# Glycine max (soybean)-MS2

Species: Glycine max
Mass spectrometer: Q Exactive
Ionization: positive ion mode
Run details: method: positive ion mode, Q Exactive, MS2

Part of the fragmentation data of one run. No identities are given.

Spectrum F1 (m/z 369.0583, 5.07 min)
| m/z | rel. int. |
|---|---|
| 367.1010 | 36 |
| 307.0447 | 11 |
| 279.0517 | 18 |
| 272.1707 | 10 |
| 249.0726 | 35 |
| 240.0537 | 45 |
| 223.0423 | 10 |
| 222.0444 | 76 |
| 213.1232 | 24 |
| 207.0677 | 20 |
| 203.0524 | 31 |
| 189.0554 | 45 |
| 179.0340 | 94 |
| 177.0548 | 26 |
| 163.0391 | 100 |
| 161.0235 | 42 |
| 157.1082 | 19 |
| 155.0815 | 23 |
| 152.0565 | 10 |
| 151.0390 | 31 |
| 149.0593 | 22 |
| 147.0441 | 11 |
| 145.0281 | 16 |
| 136.0755 | 80 |
| 135.0441 | 29 |
| 133.0283 | 10 |
| 130.0499 | 23 |
| 127.0865 | 26 |
| 123.0443 | 59 |
| 120.0810 | 20 |
| 85.0289 | 21 |
| 84.0448 | 29 |
| 72.0813 | 11 |
| 70.0659 | 59 |
| 69.0341 | 10 |
| 56.9654 | 9 |

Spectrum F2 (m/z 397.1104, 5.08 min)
| m/z | rel. int. |
|---|---|
| 326.1326 | 2 |
| 265.0287 | 10 |
| 261.0284 | 2 |
| 260.0212 | 2 |
| 259.0180 | 10 |
| 248.0213 | 4 |
| 247.0180 | 28 |
| 243.0181 | 3 |
| 235.0317 | 5 |
| 234.0301 | 17 |
| 233.0267 | 100 |
| 223.0151 | 5 |
| 215.0162 | 4 |
| 205.0017 | 6 |
| 191.0486 | 3 |
| 186.0243 | 3 |
| 185.0210 | 11 |
| 164.0422 | 19 |
| 163.0390 | 79 |
| 157.0968 | 3 |
| 157.0491 | 2 |
| 145.0286 | 4 |
| 136.0756 | 2 |
| 133.0496 | 16 |
| 130.0499 | 3 |
| 127.0391 | 2 |
| 120.0445 | 5 |
| 115.0392 | 8 |
| 110.0713 | 2 |
| 97.0289 | 6 |
| 85.0289 | 4 |
| 84.0813 | 2 |
| 84.0449 | 5 |
| 73.0291 | 9 |
| 70.0659 | 5 |
| 57.0341 | 2 |

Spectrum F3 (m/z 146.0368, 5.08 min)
| m/z | rel. int. |
|---|---|
| 144.1019 | 3 |
| 144.0655 | 4 |
| 130.0499 | 2 |
| 129.1387 | 17 |
| 128.9509 | 4 |
| 128.0497 | 13 |
| 127.0389 | 6 |
| 126.0552 | 2 |
| 124.0150 | 20 |
| 123.9646 | 5 |
| 123.0233 | 2 |
| 122.0194 | 100 |
| 121.9664 | 6 |
| 120.0808 | 4 |
| 119.0493 | 10 |
| 118.0653 | 5 |
| 117.0337 | 12 |
| 112.1123 | 23 |
| 104.0087 | 3 |
| 103.0546 | 4 |
| 99.0444 | 26 |
| 97.0080 | 7 |
| 91.0546 | 8 |
| 89.0390 | 10 |
| 85.0289 | 8 |
| 84.9602 | 4 |
| 84.0812 | 6 |
| 84.0449 | 4 |
| 81.0341 | 3 |
| 75.0923 | 9 |
| 74.0606 | 6 |
| 73.0847 | 4 |
| 72.0814 | 91 |
| 71.0497 | 8 |
| 69.0341 | 4 |
| 58.0659 | 4 |

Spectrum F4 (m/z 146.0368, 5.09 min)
| m/z | rel. int. |
|---|---|
| 144.1021 | 3 |
| 144.0655 | 4 |
| 142.0255 | 2 |
| 129.1387 | 17 |
| 128.9507 | 4 |
| 128.0496 | 12 |
| 127.0391 | 6 |
| 124.0151 | 18 |
| 123.9646 | 4 |
| 123.0231 | 2 |
| 122.0194 | 100 |
| 121.9665 | 5 |
| 120.0809 | 3 |
| 119.0494 | 9 |
| 118.0653 | 5 |
| 117.0337 | 13 |
| 112.1123 | 24 |
| 104.0087 | 3 |
| 103.0545 | 4 |
| 99.0444 | 20 |
| 97.0081 | 7 |
| 91.0547 | 7 |
| 89.0391 | 11 |
| 86.0357 | 2 |
| 85.0289 | 6 |
| 84.9602 | 5 |
| 84.0813 | 6 |
| 84.0449 | 4 |
| 81.0340 | 3 |
| 75.0923 | 8 |
| 74.0606 | 5 |
| 73.0846 | 4 |
| 72.0814 | 94 |
| 71.0498 | 7 |
| 69.0342 | 4 |
| 58.0658 | 5 |

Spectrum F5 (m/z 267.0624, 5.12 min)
| m/z | rel. int. |
|---|---|
| 248.9922 | 7 |
| 245.2290 | 14 |
| 206.9811 | 14 |
| 193.0018 | 17 |
| 177.0071 | 9 |
| 175.1515 | 8 |
| 174.9908 | 7 |
| 161.1353 | 9 |
| 158.9964 | 16 |
| 150.9913 | 19 |
| 147.1200 | 11 |
| 136.0618 | 77 |
| 133.1044 | 15 |
| 133.0491 | 7 |
| 132.9809 | 11 |
| 120.0446 | 8 |
| 119.0889 | 21 |
| 116.9862 | 12 |
| 114.0737 | 7 |
| 111.1171 | 10 |
| 105.0733 | 49 |
| 98.9756 | 19 |
| 97.1015 | 19 |
| 93.0371 | 69 |
| 91.0578 | 100 |
| 87.0629 | 8 |
| 85.0289 | 7 |
| 83.0860 | 7 |
| 79.0215 | 12 |
| 77.0423 | 53 |
| 75.0267 | 47 |
| 73.0474 | 43 |
| 73.0291 | 9 |
| 69.0706 | 6 |
| 61.0111 | 19 |
| 59.0318 | 25 |

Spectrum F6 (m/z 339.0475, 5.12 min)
| m/z | rel. int. |
|---|---|
| 281.0086 | 9 |
| 271.0923 | 6 |
| 262.9972 | 3 |
| 232.0474 | 3 |
| 231.0435 | 18 |
| 225.0356 | 4 |
| 224.0276 | 8 |
| 223.0195 | 6 |
| 216.0555 | 4 |
| 199.0711 | 9 |
| 193.0642 | 15 |
| 191.0485 | 3 |
| 187.0534 | 3 |
| 181.0613 | 5 |
| 176.0373 | 9 |
| 161.0706 | 3 |
| 159.0763 | 9 |
| 158.0270 | 11 |
| 155.0813 | 4 |
| 145.0606 | 20 |
| 144.0656 | 6 |
| 142.0320 | 3 |
| 141.0654 | 5 |
| 131.0531 | 6 |
| 130.0499 | 63 |
| 127.0503 | 9 |
| 126.0552 | 5 |
| 102.0552 | 3 |
| 98.0602 | 4 |
| 90.0554 | 38 |
| 85.0482 | 7 |
| 84.0449 | 100 |
| 76.0220 | 3 |
| 74.0065 | 4 |
| 72.0450 | 6 |
| 55.0185 | 7 |

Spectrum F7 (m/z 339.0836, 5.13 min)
| m/z | rel. int. |
|---|---|
| 283.0034 | 3 |
| 281.0082 | 9 |
| 271.0918 | 7 |
| 263.0153 | 3 |
| 232.0471 | 4 |
| 231.0432 | 21 |
| 225.0355 | 4 |
| 224.0283 | 7 |
| 223.0203 | 5 |
| 216.0560 | 3 |
| 199.0712 | 9 |
| 193.0641 | 14 |
| 191.0484 | 4 |
| 187.0532 | 3 |
| 181.0610 | 4 |
| 176.0376 | 9 |
| 161.0707 | 4 |
| 159.0764 | 9 |
| 158.0270 | 11 |
| 155.0814 | 4 |
| 145.0606 | 21 |
| 144.0655 | 7 |
| 141.0658 | 6 |
| 131.0535 | 6 |
| 130.0499 | 68 |
| 127.0503 | 9 |
| 126.0550 | 5 |
| 105.9783 | 3 |
| 102.0554 | 3 |
| 98.0604 | 4 |
| 90.0554 | 39 |
| 85.0481 | 7 |
| 84.0449 | 100 |
| 76.0221 | 3 |
| 74.0065 | 3 |
| 72.0450 | 6 |

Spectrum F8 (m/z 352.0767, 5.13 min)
| m/z | rel. int. |
|---|---|
| 350.0950 | 100 |
| 307.0441 | 31 |
| 282.1421 | 33 |
| 272.0663 | 59 |
| 269.0590 | 32 |
| 267.0025 | 40 |
| 247.0179 | 50 |
| 242.0543 | 29 |
| 213.1223 | 51 |
| 200.0443 | 28 |
| 191.0381 | 62 |
| 189.0548 | 34 |
| 186.0215 | 59 |
| 179.0343 | 100 |
| 177.0068 | 37 |
| 163.0392 | 42 |
| 159.0764 | 33 |
| 158.9968 | 67 |
| 141.0659 | 30 |
| 136.0756 | 32 |
| 136.0616 | 47 |
| 134.0365 | 58 |
| 133.0283 | 68 |
| 130.0496 | 54 |
| 127.0391 | 35 |
| 123.0441 | 32 |
| 120.0808 | 65 |
| 110.0713 | 47 |
| 102.0552 | 32 |
| 90.0553 | 40 |
| 85.0288 | 47 |
| 84.0813 | 59 |
| 84.0448 | 65 |
| 73.0290 | 33 |
| 72.0813 | 30 |
| 70.0657 | 91 |

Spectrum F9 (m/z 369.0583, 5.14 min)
| m/z | rel. int. |
|---|---|
| 367.1013 | 23 |
| 307.0456 | 18 |
| 293.9825 | 30 |
| 281.9822 | 25 |
| 279.0499 | 20 |
| 275.9721 | 43 |
| 267.9663 | 51 |
| 245.0444 | 21 |
| 243.9659 | 52 |
| 223.0325 | 46 |
| 213.1234 | 27 |
| 208.0589 | 27 |
| 203.0528 | 20 |
| 197.0898 | 57 |
| 193.0319 | 20 |
| 189.0548 | 37 |
| 182.0811 | 19 |
| 181.9658 | 42 |
| 179.0340 | 83 |
| 177.0550 | 22 |
| 165.0548 | 26 |
| 163.0388 | 52 |
| 161.0233 | 33 |
| 159.0767 | 20 |
| 152.0705 | 31 |
| 152.0567 | 47 |
| 151.0393 | 34 |
| 141.0658 | 23 |
| 136.0758 | 100 |
| 129.1025 | 19 |
| 127.0867 | 26 |
| 123.0442 | 53 |
| 85.0291 | 30 |
| 84.0813 | 20 |
| 84.0450 | 37 |
| 70.0658 | 52 |

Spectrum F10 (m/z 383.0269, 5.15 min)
| m/z | rel. int. |
|---|---|
| 367.1265 | 10 |
| 297.1436 | 5 |
| 286.1506 | 12 |
| 279.0978 | 24 |
| 269.1435 | 2 |
| 268.1404 | 30 |
| 251.1134 | 5 |
| 240.1458 | 17 |
| 237.0279 | 3 |
| 233.0272 | 22 |
| 222.0736 | 3 |
| 220.1174 | 7 |
| 215.0159 | 8 |
| 213.1232 | 6 |
| 209.0918 | 8 |
| 191.0484 | 5 |
| 187.0216 | 6 |
| 174.0233 | 10 |
| 173.0210 | 100 |
| 163.0392 | 12 |
| 152.0422 | 6 |
| 151.0390 | 66 |
| 136.0756 | 27 |
| 130.0973 | 8 |
| 130.0500 | 4 |
| 120.0807 | 7 |
| 116.0709 | 43 |
| 112.0873 | 18 |
| 110.0715 | 6 |
| 90.0554 | 8 |
| 85.0288 | 8 |
| 84.0811 | 5 |
| 84.0450 | 9 |
| 81.0339 | 2 |
| 72.0815 | 2 |
| 70.0658 | 58 |

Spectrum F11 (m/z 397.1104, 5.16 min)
| m/z | rel. int. |
|---|---|
| 265.0290 | 12 |
| 261.0280 | 8 |
| 259.0175 | 9 |
| 247.0179 | 31 |
| 243.0184 | 6 |
| 235.0312 | 6 |
| 234.0299 | 19 |
| 233.0265 | 100 |
| 231.0436 | 13 |
| 223.0163 | 6 |
| 213.1230 | 5 |
| 208.0609 | 7 |
| 191.0486 | 14 |
| 185.0212 | 13 |
| 181.0495 | 5 |
| 164.0422 | 22 |
| 163.0389 | 85 |
| 157.0971 | 6 |
| 156.0769 | 8 |
| 151.0387 | 6 |
| 147.0586 | 7 |
| 144.0656 | 5 |
| 136.0758 | 6 |
| 133.0495 | 20 |
| 130.0501 | 21 |
| 127.0391 | 5 |
| 126.0552 | 5 |
| 120.0447 | 7 |
| 115.0395 | 11 |
| 110.0714 | 11 |
| 97.0288 | 10 |
| 90.0555 | 13 |
| 85.0289 | 8 |
| 84.0449 | 30 |
| 73.0290 | 15 |
| 70.0658 | 11 |

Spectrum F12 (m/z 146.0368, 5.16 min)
| m/z | rel. int. |
|---|---|
| 144.1017 | 3 |
| 144.0652 | 4 |
| 130.0864 | 2 |
| 130.0495 | 2 |
| 129.1386 | 18 |
| 128.9504 | 3 |
| 128.0497 | 7 |
| 127.0389 | 6 |
| 124.0149 | 20 |
| 123.9644 | 3 |
| 123.0229 | 3 |
| 122.0193 | 100 |
| 121.9662 | 6 |
| 119.0493 | 22 |
| 118.0654 | 3 |
| 117.0337 | 8 |
| 112.1123 | 22 |
| 104.0086 | 3 |
| 103.0545 | 3 |
| 99.0444 | 20 |
| 97.0287 | 4 |
| 97.0078 | 7 |
| 91.0546 | 7 |
| 89.0390 | 7 |
| 85.0288 | 12 |
| 84.9601 | 3 |
| 84.0813 | 6 |
| 84.0448 | 5 |
| 81.0339 | 4 |
| 75.0922 | 8 |
| 74.0606 | 4 |
| 73.0847 | 4 |
| 72.0814 | 91 |
| 71.0498 | 6 |
| 69.0341 | 5 |
| 58.0658 | 5 |

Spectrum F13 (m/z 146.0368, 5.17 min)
| m/z | rel. int. |
|---|---|
| 144.1021 | 3 |
| 144.0654 | 3 |
| 136.0349 | 2 |
| 130.0500 | 3 |
| 129.1387 | 17 |
| 128.9507 | 2 |
| 128.0497 | 9 |
| 127.0390 | 6 |
| 124.0150 | 18 |
| 123.9645 | 3 |
| 123.0231 | 3 |
| 122.0194 | 100 |
| 121.9663 | 5 |
| 119.0493 | 36 |
| 118.0654 | 4 |
| 117.0337 | 7 |
| 112.1123 | 25 |
| 104.0089 | 3 |
| 103.0545 | 3 |
| 99.0444 | 20 |
| 97.0287 | 5 |
| 97.0080 | 7 |
| 91.0546 | 7 |
| 89.0390 | 6 |
| 85.0289 | 14 |
| 84.9602 | 4 |
| 84.0813 | 6 |
| 84.0449 | 6 |
| 81.0341 | 4 |
| 75.0922 | 9 |
| 74.0606 | 5 |
| 73.0847 | 4 |
| 72.0814 | 92 |
| 71.0498 | 7 |
| 69.0341 | 5 |
| 58.0658 | 5 |

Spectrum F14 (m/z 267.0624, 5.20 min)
| m/z | rel. int. |
|---|---|
| 251.1106 | 17 |
| 250.1072 | 100 |
| 245.2298 | 6 |
| 205.1056 | 6 |
| 204.1019 | 54 |
| 202.0863 | 12 |
| 182.0811 | 27 |
| 166.0582 | 8 |
| 165.0546 | 85 |
| 158.9967 | 4 |
| 152.0567 | 4 |
| 147.1199 | 5 |
| 147.0440 | 10 |
| 137.0789 | 4 |
| 136.0756 | 47 |
| 136.0618 | 39 |
| 133.1041 | 6 |
| 123.0440 | 13 |
| 119.0889 | 12 |
| 119.0492 | 6 |
| 111.1171 | 6 |
| 105.0734 | 21 |
| 98.9758 | 5 |
| 97.1016 | 7 |
| 93.0371 | 32 |
| 91.0579 | 45 |
| 87.0631 | 7 |
| 86.0606 | 38 |
| 83.0860 | 4 |
| 79.0216 | 5 |
| 77.0423 | 22 |
| 75.0267 | 29 |
| 73.0474 | 27 |
| 69.0705 | 4 |
| 61.0111 | 8 |
| 59.0318 | 16 |

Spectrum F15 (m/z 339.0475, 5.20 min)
| m/z | rel. int. |
|---|---|
| 302.0793 | 3 |
| 281.0074 | 9 |
| 271.0918 | 7 |
| 265.0281 | 2 |
| 262.9948 | 3 |
| 232.0483 | 3 |
| 231.0432 | 17 |
| 225.0349 | 2 |
| 224.0285 | 7 |
| 223.0206 | 5 |
| 216.0561 | 6 |
| 199.0710 | 8 |
| 193.0643 | 14 |
| 191.0485 | 3 |
| 187.0536 | 5 |
| 181.0603 | 2 |
| 176.0376 | 8 |
| 159.0765 | 8 |
| 158.0271 | 10 |
| 155.0809 | 4 |
| 146.0601 | 22 |
| 145.0606 | 20 |
| 144.0657 | 5 |
| 141.0659 | 6 |
| 131.0534 | 3 |
| 130.0499 | 57 |
| 127.0503 | 6 |
| 126.0552 | 7 |
| 105.9782 | 3 |
| 102.0552 | 5 |
| 98.0605 | 3 |
| 90.0555 | 36 |
| 85.0481 | 7 |
| 84.0449 | 100 |
| 72.0449 | 8 |
| 55.0184 | 7 |

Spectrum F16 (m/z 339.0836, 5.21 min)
| m/z | rel. int. |
|---|---|
| 281.0081 | 8 |
| 271.0919 | 7 |
| 265.0301 | 3 |
| 263.0151 | 3 |
| 232.0470 | 4 |
| 231.0432 | 18 |
| 225.0349 | 3 |
| 224.0279 | 7 |
| 223.0202 | 5 |
| 199.0713 | 9 |
| 193.0642 | 12 |
| 191.0485 | 4 |
| 181.0611 | 4 |
| 176.0374 | 9 |
| 161.0706 | 4 |
| 159.0764 | 10 |
| 158.0269 | 10 |
| 155.0813 | 3 |
| 147.0636 | 5 |
| 146.0598 | 20 |
| 145.0606 | 21 |
| 144.0657 | 6 |
| 141.0657 | 5 |
| 131.0534 | 5 |
| 130.0499 | 64 |
| 127.0502 | 9 |
| 126.0550 | 5 |
| 105.9782 | 3 |
| 102.0551 | 4 |
| 98.0604 | 4 |
| 90.0554 | 38 |
| 85.0481 | 7 |
| 84.0449 | 100 |
| 76.0220 | 3 |
| 72.0450 | 6 |
| 55.0185 | 4 |

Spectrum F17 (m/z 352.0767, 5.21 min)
| m/z | rel. int. |
|---|---|
| 350.0956 | 16 |
| 335.0836 | 25 |
| 307.0865 | 100 |
| 269.0612 | 13 |
| 260.0420 | 17 |
| 257.0536 | 33 |
| 256.0488 | 29 |
| 254.1105 | 39 |
| 242.0325 | 18 |
| 239.0426 | 42 |
| 219.1127 | 15 |
| 218.1040 | 39 |
| 213.1243 | 15 |
| 190.1440 | 30 |
| 190.0864 | 15 |
| 182.0809 | 70 |
| 179.0346 | 13 |
| 166.0864 | 16 |
| 165.0547 | 86 |
| 158.9972 | 15 |
| 141.0658 | 17 |
| 136.0755 | 99 |
| 130.0499 | 39 |
| 129.1022 | 13 |
| 127.0390 | 14 |
| 126.0548 | 14 |
| 120.0810 | 37 |
| 116.0708 | 14 |
| 110.0715 | 38 |
| 102.0552 | 14 |
| 91.0580 | 17 |
| 85.0288 | 34 |
| 84.0812 | 56 |
| 84.0452 | 65 |
| 72.0813 | 30 |
| 70.0659 | 54 |

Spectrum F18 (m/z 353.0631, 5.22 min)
| m/z | rel. int. |
|---|---|
| 327.0928 | 77 |
| 310.0667 | 5 |
| 309.0822 | 53 |
| 307.0870 | 37 |
| 291.0701 | 4 |
| 281.0878 | 19 |
| 254.1111 | 9 |
| 242.0317 | 4 |
| 237.0275 | 5 |
| 229.0021 | 4 |
| 226.0450 | 23 |
| 216.0609 | 8 |
| 209.0512 | 5 |
| 191.0399 | 11 |
| 182.0810 | 17 |
| 179.0811 | 5 |
| 179.0345 | 8 |
| 174.0143 | 5 |
| 165.0546 | 29 |
| 163.0387 | 100 |
| 159.0764 | 5 |
| 151.0388 | 15 |
| 136.0757 | 51 |
| 136.0617 | 9 |
| 134.0363 | 9 |
| 130.0500 | 14 |
| 129.1022 | 8 |
| 120.0810 | 11 |
| 116.0709 | 15 |
| 110.0714 | 5 |
| 86.0969 | 9 |
| 85.0289 | 9 |
| 84.0813 | 18 |
| 84.0449 | 28 |
| 72.0814 | 5 |
| 70.0657 | 13 |

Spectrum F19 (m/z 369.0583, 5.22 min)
| m/z | rel. int. |
|---|---|
| 367.0806 | 14 |
| 349.0715 | 19 |
| 294.0967 | 19 |
| 281.9813 | 11 |
| 279.9653 | 9 |
| 275.9705 | 14 |
| 267.9667 | 19 |
| 256.0489 | 46 |
| 248.0912 | 16 |
| 243.9659 | 20 |
| 238.0384 | 42 |
| 230.0809 | 13 |
| 213.1227 | 9 |
| 204.0178 | 11 |
| 202.0860 | 12 |
| 199.9774 | 9 |
| 188.0706 | 36 |
| 182.0813 | 43 |
| 181.9657 | 17 |
| 166.0583 | 11 |
| 165.0547 | 100 |
| 159.0763 | 9 |
| 152.0703 | 14 |
| 147.0440 | 37 |
| 142.0499 | 71 |
| 137.0788 | 10 |
| 136.0758 | 90 |
| 130.0500 | 15 |
| 127.0866 | 10 |
| 123.0441 | 16 |
| 114.0554 | 29 |
| 110.0714 | 9 |
| 85.0287 | 10 |
| 84.0812 | 9 |
| 84.0449 | 23 |
| 70.0658 | 19 |

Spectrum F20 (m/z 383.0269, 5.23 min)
| m/z | rel. int. |
|---|---|
| 335.0800 | 6 |
| 307.0864 | 3 |
| 297.1442 | 14 |
| 286.1505 | 8 |
| 279.0981 | 12 |
| 268.1407 | 16 |
| 253.1175 | 5 |
| 240.1464 | 5 |
| 233.0264 | 19 |
| 217.0815 | 3 |
| 215.0163 | 6 |
| 209.0919 | 6 |
| 187.0212 | 6 |
| 186.0761 | 3 |
| 174.0245 | 9 |
| 173.0209 | 100 |
| 165.1024 | 13 |
| 163.0401 | 3 |
| 161.0599 | 12 |
| 156.0769 | 3 |
| 151.0390 | 57 |
| 137.0791 | 7 |
| 136.0758 | 90 |
| 130.0501 | 8 |
| 129.1023 | 5 |
| 121.0842 | 7 |
| 121.0649 | 6 |
| 120.0811 | 39 |
| 116.0708 | 21 |
| 116.0345 | 3 |
| 112.0872 | 7 |
| 110.0716 | 3 |
| 90.0554 | 6 |
| 84.0813 | 6 |
| 84.0449 | 11 |
| 70.0658 | 27 |

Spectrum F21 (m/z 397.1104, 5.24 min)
| m/z | rel. int. |
|---|---|
| 380.1322 | 20 |
| 297.1078 | 9 |
| 268.0787 | 37 |
| 265.0287 | 9 |
| 261.0277 | 41 |
| 247.0180 | 32 |
| 243.0173 | 60 |
| 234.0295 | 17 |
| 233.0266 | 100 |
| 213.1233 | 19 |
| 191.0484 | 22 |
| 182.0812 | 10 |
| 164.0422 | 18 |
| 163.0388 | 60 |
| 157.0971 | 27 |
| 156.0766 | 17 |
| 151.0389 | 17 |
| 147.0586 | 60 |
| 144.0656 | 17 |
| 136.0756 | 27 |
| 133.0495 | 35 |
| 130.0497 | 31 |
| 127.0388 | 40 |
| 120.0442 | 18 |
| 115.0391 | 25 |
| 110.0714 | 31 |
| 103.0391 | 22 |
| 97.0287 | 28 |
| 90.0554 | 10 |
| 85.0289 | 38 |
| 84.0811 | 26 |
| 84.0449 | 42 |
| 73.0291 | 33 |
| 72.0815 | 10 |
| 70.0657 | 47 |
| 56.9653 | 23 |

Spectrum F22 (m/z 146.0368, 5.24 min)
| m/z | rel. int. |
|---|---|
| 130.0500 | 3 |
| 129.1389 | 2 |
| 127.0390 | 2 |
| 124.0150 | 4 |
| 122.0194 | 24 |
| 121.9662 | 1 |
| 120.0526 | 4 |
| 119.0493 | 100 |
| 112.1124 | 3 |
| 103.0545 | 6 |
| 99.0445 | 5 |
| 97.0082 | 1 |
| 91.0547 | 12 |
| 85.0289 | 1 |
| 84.9601 | 1 |
| 84.0449 | 4 |
| 72.0814 | 11 |
| 71.0498 | 2 |

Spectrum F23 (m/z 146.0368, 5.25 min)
| m/z | rel. int. |
|---|---|
| 130.0499 | 3 |
| 129.1386 | 2 |
| 127.0392 | 1 |
| 124.0151 | 4 |
| 122.0194 | 24 |
| 120.0526 | 4 |
| 119.0494 | 100 |
| 112.1124 | 3 |
| 103.0546 | 6 |
| 99.0445 | 4 |
| 97.0081 | 1 |
| 91.0547 | 12 |
| 85.0290 | 1 |
| 84.9602 | 1 |
| 84.0814 | 1 |
| 84.0449 | 4 |
| 72.0814 | 11 |
| 71.0498 | 1 |

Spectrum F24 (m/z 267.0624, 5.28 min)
| m/z | rel. int. |
|---|---|
| 251.1107 | 14 |
| 250.1071 | 100 |
| 245.2290 | 11 |
| 205.1055 | 9 |
| 204.1020 | 57 |
| 203.0897 | 12 |
| 202.0862 | 43 |
| 182.0812 | 26 |
| 166.0581 | 13 |
| 165.0546 | 96 |
| 161.1354 | 7 |
| 147.1199 | 8 |
| 147.0441 | 14 |
| 136.0757 | 57 |
| 136.0618 | 54 |
| 133.1043 | 11 |
| 123.0442 | 18 |
| 121.0650 | 8 |
| 119.0889 | 17 |
| 119.0493 | 9 |
| 114.0737 | 7 |
| 111.1170 | 10 |
| 105.0733 | 41 |
| 97.1016 | 12 |
| 93.0371 | 70 |
| 91.0579 | 86 |
| 87.0630 | 7 |
| 86.0605 | 42 |
| 84.0449 | 9 |
| 79.0216 | 12 |
| 77.0423 | 45 |
| 75.0267 | 35 |
| 73.0474 | 32 |
| 69.0705 | 7 |
| 61.0111 | 12 |
| 59.0318 | 18 |

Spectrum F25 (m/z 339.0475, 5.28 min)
| m/z | rel. int. |
|---|---|
| 319.1293 | 4 |
| 281.0076 | 7 |
| 271.0922 | 6 |
| 265.0280 | 3 |
| 231.0434 | 18 |
| 225.0350 | 3 |
| 224.0275 | 7 |
| 223.0205 | 6 |
| 216.0561 | 3 |
| 207.0767 | 3 |
| 199.0715 | 8 |
| 193.0641 | 13 |
| 191.0480 | 4 |
| 176.0376 | 10 |
| 161.0707 | 4 |
| 159.0767 | 8 |
| 158.0270 | 10 |
| 156.0656 | 4 |
| 155.0810 | 4 |
| 146.0600 | 18 |
| 145.0605 | 18 |
| 144.0656 | 7 |
| 141.0658 | 7 |
| 130.0499 | 65 |
| 127.0501 | 8 |
| 126.0549 | 5 |
| 120.0810 | 5 |
| 105.9784 | 3 |
| 102.0552 | 5 |
| 90.0555 | 40 |
| 85.0481 | 5 |
| 84.0812 | 3 |
| 84.0450 | 100 |
| 72.0450 | 7 |
| 70.0658 | 4 |
| 55.0186 | 8 |

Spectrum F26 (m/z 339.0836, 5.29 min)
| m/z | rel. int. |
|---|---|
| 319.1278 | 6 |
| 281.0071 | 8 |
| 271.0930 | 7 |
| 263.0151 | 3 |
| 232.0476 | 4 |
| 231.0433 | 21 |
| 224.0283 | 7 |
| 223.0205 | 5 |
| 216.0561 | 3 |
| 199.0714 | 8 |
| 193.0640 | 14 |
| 191.0494 | 4 |
| 181.0610 | 4 |
| 176.0375 | 9 |
| 161.0710 | 7 |
| 159.0767 | 8 |
| 158.0271 | 9 |
| 155.0817 | 5 |
| 147.0637 | 5 |
| 146.0600 | 23 |
| 145.0607 | 21 |
| 144.0656 | 7 |
| 141.0656 | 5 |
| 131.0537 | 7 |
| 130.0500 | 68 |
| 127.0502 | 9 |
| 126.0550 | 5 |
| 120.0809 | 4 |
| 98.0604 | 3 |
| 90.0555 | 38 |
| 85.0482 | 8 |
| 84.0813 | 4 |
| 84.0449 | 100 |
| 72.0451 | 6 |
| 70.0656 | 4 |
| 55.0186 | 8 |

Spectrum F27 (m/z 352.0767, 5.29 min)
| m/z | rel. int. |
|---|---|
| 325.0991 | 2 |
| 323.1010 | 2 |
| 307.0870 | 20 |
| 269.0585 | 3 |
| 257.0522 | 7 |
| 256.0489 | 6 |
| 254.1122 | 2 |
| 239.0420 | 4 |
| 238.0384 | 5 |
| 233.0261 | 3 |
| 220.1162 | 19 |
| 219.1128 | 100 |
| 218.1041 | 2 |
| 186.0224 | 2 |
| 182.0809 | 12 |
| 179.0341 | 2 |
| 166.0861 | 2 |
| 165.0547 | 17 |
| 163.0393 | 2 |
| 158.9968 | 2 |
| 147.0443 | 2 |
| 141.0662 | 2 |
| 136.0757 | 15 |
| 130.0498 | 7 |
| 129.1022 | 3 |
| 120.0808 | 7 |
| 116.0709 | 2 |
| 110.0713 | 2 |
| 102.0553 | 3 |
| 86.0970 | 3 |
| 85.0289 | 6 |
| 84.0812 | 8 |
| 84.0451 | 11 |
| 73.0291 | 2 |
| 70.0657 | 8 |
| 69.0341 | 2 |

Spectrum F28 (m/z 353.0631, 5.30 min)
| m/z | rel. int. |
|---|---|
| 335.0827 | 4 |
| 327.0931 | 57 |
| 309.0829 | 39 |
| 307.0870 | 18 |
| 281.0871 | 13 |
| 260.0420 | 4 |
| 254.1107 | 4 |
| 248.0909 | 4 |
| 226.0455 | 21 |
| 220.1163 | 20 |
| 219.1128 | 71 |
| 193.0477 | 19 |
| 192.0391 | 25 |
| 191.0399 | 5 |
| 185.0416 | 4 |
| 182.0812 | 82 |
| 174.0142 | 4 |
| 165.0548 | 24 |
| 164.0707 | 100 |
| 163.0388 | 95 |
| 156.0657 | 4 |
| 151.0392 | 7 |
| 136.0758 | 48 |
| 130.0501 | 12 |
| 128.0709 | 4 |
| 126.0548 | 8 |
| 123.0440 | 4 |
| 116.0707 | 8 |
| 110.0714 | 4 |
| 110.0605 | 14 |
| 86.0969 | 8 |
| 85.0289 | 10 |
| 84.0812 | 13 |
| 84.0448 | 17 |
| 72.0816 | 6 |
| 70.0658 | 12 |

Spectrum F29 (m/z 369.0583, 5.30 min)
| m/z | rel. int. |
|---|---|
| 367.0843 | 12 |
| 349.0714 | 16 |
| 322.0565 | 8 |
| 302.0193 | 10 |
| 267.9646 | 9 |
| 256.0493 | 52 |
| 248.0918 | 11 |
| 243.9673 | 10 |
| 238.0387 | 42 |
| 230.0812 | 18 |
| 213.1236 | 11 |
| 204.0178 | 13 |
| 202.0862 | 12 |
| 189.0739 | 13 |
| 188.0707 | 58 |
| 186.0086 | 10 |
| 182.0814 | 32 |
| 181.9660 | 11 |
| 181.0495 | 17 |
| 179.0339 | 14 |
| 177.0535 | 8 |
| 165.0549 | 68 |
| 163.0396 | 17 |
| 159.0764 | 14 |
| 151.0392 | 7 |
| 147.0441 | 100 |
| 142.0501 | 41 |
| 136.0759 | 64 |
| 130.0497 | 21 |
| 127.0868 | 12 |
| 123.0443 | 18 |
| 114.0554 | 11 |
| 85.0290 | 11 |
| 84.0814 | 10 |
| 84.0451 | 26 |
| 70.0657 | 26 |

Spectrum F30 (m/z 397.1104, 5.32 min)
| m/z | rel. int. |
|---|---|
| 397.1082 | 17 |
| 265.0289 | 12 |
| 261.0284 | 13 |
| 259.0173 | 13 |
| 250.0916 | 10 |
| 247.0174 | 29 |
| 243.0176 | 16 |
| 235.0578 | 6 |
| 234.0298 | 17 |
| 233.0265 | 100 |
| 213.1239 | 6 |
| 189.0876 | 6 |
| 182.0819 | 10 |
| 165.0544 | 11 |
| 164.0420 | 13 |
| 163.0389 | 70 |
| 157.0968 | 11 |
| 156.0772 | 9 |
| 151.0389 | 11 |
| 147.0585 | 13 |
| 144.0655 | 12 |
| 136.0756 | 13 |
| 133.0496 | 13 |
| 130.0497 | 10 |
| 127.0391 | 22 |
| 126.0551 | 11 |
| 115.0390 | 6 |
| 110.0715 | 10 |
| 109.0288 | 6 |
| 103.0391 | 11 |
| 97.0287 | 13 |
| 85.0291 | 17 |
| 84.0815 | 19 |
| 84.0449 | 12 |
| 71.0496 | 6 |
| 70.0658 | 33 |

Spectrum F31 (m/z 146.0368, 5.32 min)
| m/z | rel. int. |
|---|---|
| 144.1019 | 2 |
| 135.0129 | 2 |
| 130.0500 | 4 |
| 129.1389 | 6 |
| 128.9509 | 2 |
| 127.0390 | 3 |
| 124.0152 | 10 |
| 123.9647 | 2 |
| 123.0229 | 1 |
| 122.0194 | 54 |
| 121.9662 | 2 |
| 120.0527 | 4 |
| 119.0494 | 100 |
| 117.0334 | 1 |
| 112.1123 | 9 |
| 107.0182 | 2 |
| 104.0090 | 1 |
| 103.0546 | 6 |
| 99.0444 | 11 |
| 98.0604 | 1 |
| 98.0129 | 2 |
| 97.0080 | 2 |
| 91.0547 | 13 |
| 89.0391 | 2 |
| 85.0290 | 4 |
| 84.9602 | 3 |
| 84.0812 | 3 |
| 84.0449 | 5 |
| 81.0341 | 1 |
| 75.0922 | 3 |
| 73.0847 | 2 |
| 72.0814 | 31 |
| 71.0498 | 4 |
| 69.0341 | 2 |
| 58.0658 | 2 |
| 56.9655 | 2 |

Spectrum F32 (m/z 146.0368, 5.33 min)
| m/z | rel. int. |
|---|---|
| 144.1020 | 2 |
| 144.0655 | 1 |
| 135.0130 | 1 |
| 130.0500 | 4 |
| 129.1387 | 6 |
| 128.9507 | 1 |
| 127.0392 | 2 |
| 126.0076 | 2 |
| 124.0151 | 9 |
| 123.9645 | 1 |
| 122.0194 | 52 |
| 121.9663 | 2 |
| 120.0526 | 4 |
| 119.0494 | 100 |
| 117.0336 | 2 |
| 112.1124 | 9 |
| 112.0101 | 2 |
| 107.0180 | 2 |
| 103.0546 | 5 |
| 99.0445 | 10 |
| 98.0128 | 2 |
| 97.0286 | 1 |
| 97.0081 | 4 |
| 91.0547 | 13 |
| 89.0392 | 2 |
| 85.0290 | 4 |
| 84.9602 | 2 |
| 84.0813 | 3 |
| 84.0449 | 5 |
| 75.0923 | 3 |
| 73.0848 | 1 |
| 72.0814 | 33 |
| 71.0498 | 4 |
| 69.0341 | 1 |
| 58.0658 | 2 |
| 56.9655 | 2 |

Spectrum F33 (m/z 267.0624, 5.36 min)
| m/z | rel. int. |
|---|---|
| 251.1113 | 9 |
| 250.1072 | 59 |
| 248.9918 | 10 |
| 245.2294 | 16 |
| 204.1019 | 34 |
| 202.0861 | 25 |
| 187.1118 | 8 |
| 182.0813 | 15 |
| 175.1508 | 9 |
| 175.0751 | 13 |
| 165.0546 | 53 |
| 158.9965 | 10 |
| 147.1197 | 11 |
| 136.0755 | 37 |
| 136.0617 | 62 |
| 135.0804 | 12 |
| 133.1045 | 14 |
| 123.0442 | 9 |
| 121.0649 | 11 |
| 119.0891 | 23 |
| 111.1172 | 14 |
| 105.0735 | 45 |
| 98.9757 | 9 |
| 97.1016 | 17 |
| 93.0371 | 70 |
| 91.0579 | 100 |
| 87.0630 | 12 |
| 86.0606 | 24 |
| 83.0860 | 9 |
| 79.0215 | 11 |
| 77.0423 | 58 |
| 75.0267 | 58 |
| 73.0474 | 56 |
| 69.0706 | 9 |
| 61.0111 | 19 |
| 59.0318 | 34 |

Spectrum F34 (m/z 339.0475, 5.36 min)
| m/z | rel. int. |
|---|---|
| 337.1389 | 18 |
| 320.1310 | 10 |
| 319.1286 | 31 |
| 301.1183 | 5 |
| 281.0083 | 8 |
| 271.0928 | 6 |
| 265.0287 | 7 |
| 237.0282 | 7 |
| 231.0432 | 21 |
| 224.0284 | 6 |
| 199.0717 | 8 |
| 193.0645 | 15 |
| 176.0377 | 9 |
| 161.0706 | 14 |
| 159.0767 | 10 |
| 158.0269 | 11 |
| 155.0813 | 7 |
| 147.0635 | 22 |
| 146.0600 | 97 |
| 145.0609 | 23 |
| 144.0654 | 7 |
| 141.0659 | 5 |
| 136.0755 | 8 |
| 130.0500 | 72 |
| 127.0504 | 8 |
| 126.0552 | 7 |
| 102.0554 | 8 |
| 90.0555 | 41 |
| 85.0482 | 6 |
| 85.0290 | 7 |
| 84.0813 | 7 |
| 84.0449 | 100 |
| 72.0450 | 6 |
| 70.0658 | 10 |
| 69.0342 | 5 |
| 55.0185 | 8 |

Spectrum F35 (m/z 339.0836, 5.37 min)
| m/z | rel. int. |
|---|---|
| 337.1397 | 19 |
| 320.1321 | 13 |
| 319.1292 | 32 |
| 281.0082 | 8 |
| 271.0920 | 7 |
| 265.0274 | 6 |
| 237.0282 | 6 |
| 231.0424 | 17 |
| 224.0277 | 7 |
| 219.0174 | 5 |
| 213.0050 | 5 |
| 199.0713 | 8 |
| 193.0629 | 11 |
| 176.0372 | 7 |
| 172.0397 | 5 |
| 161.0711 | 14 |
| 159.0761 | 11 |
| 158.0274 | 10 |
| 147.0636 | 22 |
| 146.0601 | 100 |
| 145.0606 | 18 |
| 144.0655 | 7 |
| 141.0659 | 5 |
| 136.0755 | 8 |
| 131.0533 | 6 |
| 130.0500 | 62 |
| 129.1019 | 5 |
| 127.0502 | 6 |
| 120.0808 | 8 |
| 102.0550 | 6 |
| 90.0555 | 42 |
| 85.0290 | 11 |
| 84.0814 | 10 |
| 84.0450 | 94 |
| 70.0657 | 8 |
| 55.0185 | 7 |

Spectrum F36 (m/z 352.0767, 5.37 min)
| m/z | rel. int. |
|---|---|
| 307.0863 | 18 |
| 287.0710 | 5 |
| 269.0586 | 10 |
| 233.0271 | 11 |
| 220.1169 | 16 |
| 219.1128 | 100 |
| 219.0178 | 8 |
| 191.0309 | 24 |
| 186.0222 | 8 |
| 185.0420 | 35 |
| 182.0809 | 10 |
| 181.0497 | 11 |
| 179.0340 | 8 |
| 170.0636 | 12 |
| 165.0546 | 15 |
| 160.1119 | 11 |
| 152.0528 | 39 |
| 143.0109 | 9 |
| 136.0753 | 17 |
| 136.0620 | 20 |
| 130.0501 | 10 |
| 129.1024 | 9 |
| 127.0390 | 11 |
| 121.0287 | 9 |
| 120.0810 | 8 |
| 116.0711 | 8 |
| 110.0717 | 8 |
| 102.0552 | 9 |
| 97.0289 | 11 |
| 86.0972 | 7 |
| 85.0289 | 28 |
| 84.0816 | 15 |
| 84.0450 | 14 |
| 72.0813 | 12 |
| 70.0659 | 16 |
| 69.0341 | 5 |

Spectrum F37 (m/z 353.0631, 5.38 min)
| m/z | rel. int. |
|---|---|
| 327.0939 | 28 |
| 325.0499 | 20 |
| 309.0842 | 19 |
| 307.0865 | 12 |
| 307.0398 | 16 |
| 297.0548 | 20 |
| 294.0979 | 10 |
| 272.0644 | 11 |
| 271.0393 | 28 |
| 233.0267 | 11 |
| 226.0451 | 18 |
| 219.1127 | 46 |
| 193.0478 | 20 |
| 192.0393 | 36 |
| 191.0307 | 32 |
| 185.0422 | 36 |
| 182.0813 | 66 |
| 181.0497 | 19 |
| 174.0763 | 12 |
| 165.0546 | 29 |
| 164.0705 | 64 |
| 163.0387 | 100 |
| 160.1122 | 29 |
| 156.0656 | 14 |
| 151.0393 | 29 |
| 136.0756 | 38 |
| 136.0620 | 35 |
| 130.0499 | 13 |
| 128.0706 | 14 |
| 110.0601 | 9 |
| 86.0969 | 11 |
| 85.0289 | 23 |
| 84.0813 | 12 |
| 84.0449 | 22 |
| 70.0657 | 14 |
| 69.0340 | 9 |

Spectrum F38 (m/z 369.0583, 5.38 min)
| m/z | rel. int. |
|---|---|
| 367.0948 | 21 |
| 349.0703 | 14 |
| 256.0490 | 43 |
| 248.0909 | 14 |
| 243.9661 | 15 |
| 238.0378 | 35 |
| 237.0286 | 16 |
| 230.0809 | 14 |
| 223.0331 | 16 |
| 213.1231 | 14 |
| 203.0519 | 21 |
| 202.0861 | 26 |
| 188.0704 | 43 |
| 182.0814 | 51 |
| 181.0494 | 100 |
| 179.0339 | 43 |
| 177.0547 | 22 |
| 174.0396 | 16 |
| 165.0547 | 90 |
| 163.0393 | 44 |
| 151.0386 | 16 |
| 149.0597 | 20 |
| 147.0441 | 59 |
| 142.0497 | 36 |
| 140.0704 | 16 |
| 136.0757 | 86 |
| 135.0442 | 17 |
| 130.0501 | 30 |
| 123.0443 | 28 |
| 112.0760 | 33 |
| 90.0553 | 17 |
| 85.0290 | 29 |
| 84.0811 | 17 |
| 84.0450 | 56 |
| 72.0813 | 16 |
| 70.0658 | 48 |

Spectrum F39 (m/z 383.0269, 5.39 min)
| m/z | rel. int. |
|---|---|
| 297.1449 | 2 |
| 263.9711 | 1 |
| 253.0753 | 5 |
| 252.0726 | 100 |
| 248.0921 | 1 |
| 234.0622 | 8 |
| 233.0275 | 1 |
| 221.1217 | 2 |
| 220.1179 | 15 |
| 206.0674 | 6 |
| 202.1070 | 6 |
| 192.0512 | 2 |
| 188.0569 | 2 |
| 184.0969 | 3 |
| 182.0812 | 2 |
| 173.0211 | 5 |
| 165.0547 | 3 |
| 162.0774 | 4 |
| 156.0658 | 1 |
| 151.0390 | 7 |
| 137.0790 | 1 |
| 136.0756 | 10 |
| 136.0618 | 5 |
| 130.0500 | 1 |
| 120.0807 | 1 |
| 116.0344 | 2 |
| 90.0555 | 11 |
| 85.0288 | 2 |
| 84.0449 | 1 |
| 70.0657 | 1 |

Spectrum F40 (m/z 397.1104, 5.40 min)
| m/z | rel. int. |
|---|---|
| 397.1108 | 52 |
| 265.0284 | 7 |
| 261.0288 | 12 |
| 259.0186 | 12 |
| 250.0922 | 10 |
| 247.0178 | 35 |
| 235.0556 | 8 |
| 234.0301 | 12 |
| 233.0265 | 100 |
| 213.1229 | 11 |
| 203.0515 | 9 |
| 181.0496 | 14 |
| 176.0379 | 11 |
| 164.0422 | 17 |
| 163.0390 | 71 |
| 156.0765 | 7 |
| 151.0392 | 21 |
| 145.0283 | 6 |
| 144.0655 | 12 |
| 136.0757 | 14 |
| 133.0492 | 12 |
| 130.0497 | 13 |
| 127.0394 | 23 |
| 126.0548 | 7 |
| 116.0708 | 12 |
| 110.0715 | 14 |
| 102.0552 | 7 |
| 99.0444 | 7 |
| 97.0286 | 19 |
| 86.0970 | 6 |
| 85.0288 | 19 |
| 84.0814 | 10 |
| 84.0450 | 26 |
| 71.0497 | 7 |
| 70.0657 | 48 |
| 60.0451 | 6 |
